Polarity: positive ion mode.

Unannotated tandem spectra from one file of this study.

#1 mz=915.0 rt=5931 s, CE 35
460.4;52.6, 485.3;25.0, 575.4;27.8, 576.6;28.3, 688.5;75.9, 689.7;32.1, 695.2;100.0, 748.0;16.5, 751.8;33.0, 753.5;51.8, 791.5;22.0, 798.9;16.0, 803.6;46.4, 804.8;26.7, 829.4;44.2, 833.3;23.9, 840.6;17.2, 842.5;43.3, 847.0;16.6, 852.6;18.1, 853.5;17.7, 896.6;36.6

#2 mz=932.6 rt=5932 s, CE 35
343.2;20.7, 423.5;25.4, 575.7;20.5, 638.9;19.7, 759.8;30.6, 768.4;20.3, 771.3;35.7, 798.3;20.5, 821.6;22.9, 855.2;24.0, 861.1;18.0, 866.0;31.6, 868.0;66.3, 870.6;27.0, 871.4;64.9, 889.6;23.3, 913.3;70.9, 914.7;56.1, 915.4;98.6, 916.6;47.5, 918.5;100.0, 920.8;58.8

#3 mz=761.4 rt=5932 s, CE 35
741.0;10.1, 743.6;100.0, 744.5;13.8, 747.1;4.0, 748.0;6.5

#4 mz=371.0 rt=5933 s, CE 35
215.0;11.1, 224.0;19.2, 256.1;12.5, 259.0;14.1, 284.1;14.5, 297.2;10.7, 299.4;11.3, 300.8;13.9, 308.1;16.9, 310.1;18.2, 311.3;19.2, 315.1;17.7, 326.3;29.4, 327.4;16.2, 328.2;14.3, 328.8;17.4, 347.4;34.6, 352.2;100.0, 353.2;56.5, 355.2;12.8, 356.6;10.0, 361.0;15.2

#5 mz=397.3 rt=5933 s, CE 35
305.3;79.4, 323.5;34.0, 379.4;100.0

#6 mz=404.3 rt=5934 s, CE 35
276.4;41.0, 286.4;38.9, 287.3;52.5, 290.3;31.3, 319.2;29.1, 332.2;47.1, 333.0;43.8, 339.8;51.5, 344.2;33.7, 359.9;67.6, 361.0;45.3, 362.9;51.1, 375.7;35.3, 377.5;94.1, 379.0;36.6, 380.8;66.6, 385.7;100.0, 386.3;99.9, 387.2;65.1, 395.0;48.3, 398.1;37.7, 404.7;53.4

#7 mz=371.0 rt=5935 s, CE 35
201.0;40.1, 214.9;17.2, 242.3;18.6, 282.9;18.5, 294.1;19.2, 295.8;29.8, 301.0;18.1, 302.9;15.9, 306.3;14.7, 311.1;16.2, 314.6;16.7, 326.4;19.5, 327.3;38.5, 328.7;38.3, 347.6;52.7, 352.2;44.8, 353.2;100.0, 355.1;15.9, 360.6;19.4, 361.5;19.7, 365.7;16.0, 371.0;88.0

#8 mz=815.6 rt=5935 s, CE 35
351.5;27.7, 490.4;38.7, 501.4;37.7, 523.5;31.1, 560.1;30.4, 571.6;33.1, 610.5;53.3, 638.5;39.0, 655.4;28.8, 668.7;33.0, 695.8;39.9, 702.2;36.8, 702.9;30.4, 727.4;70.7, 732.5;46.3, 749.2;100.0, 761.7;54.4, 773.2;32.7, 797.2;66.2, 798.0;51.1, 804.7;40.4, 805.6;30.3

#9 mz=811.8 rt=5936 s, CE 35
439.3;7.2, 440.8;10.7, 579.6;6.8, 590.4;8.8, 592.5;9.6, 597.8;7.9, 610.7;6.8, 637.0;9.1, 648.5;15.1, 666.3;14.2, 684.5;7.5, 695.9;6.0, 697.7;7.9, 699.6;13.3, 701.5;8.8, 703.1;9.2, 739.7;13.1, 749.6;15.5, 791.5;10.9, 794.0;77.8, 796.1;100.0, 797.2;6.4

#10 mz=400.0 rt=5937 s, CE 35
128.8;10.2, 227.0;21.2, 230.1;34.2, 255.0;21.4, 263.1;60.0, 306.3;15.0, 307.3;36.2, 323.1;10.0, 324.4;10.8, 325.3;24.4, 326.3;10.2, 327.1;9.8, 339.3;17.0, 340.1;9.8, 355.2;14.6, 356.0;10.9, 359.0;15.0, 376.1;10.6, 381.2;100.0, 382.3;44.0, 385.0;17.7, 387.8;10.1

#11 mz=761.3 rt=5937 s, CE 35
740.9;9.3, 743.6;100.0, 744.9;9.7

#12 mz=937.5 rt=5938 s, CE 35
735.4;4.2, 769.1;4.5, 786.1;4.1, 844.8;4.9, 851.3;4.0, 860.4;7.4, 917.6;15.6, 919.7;100.0, 923.0;12.8
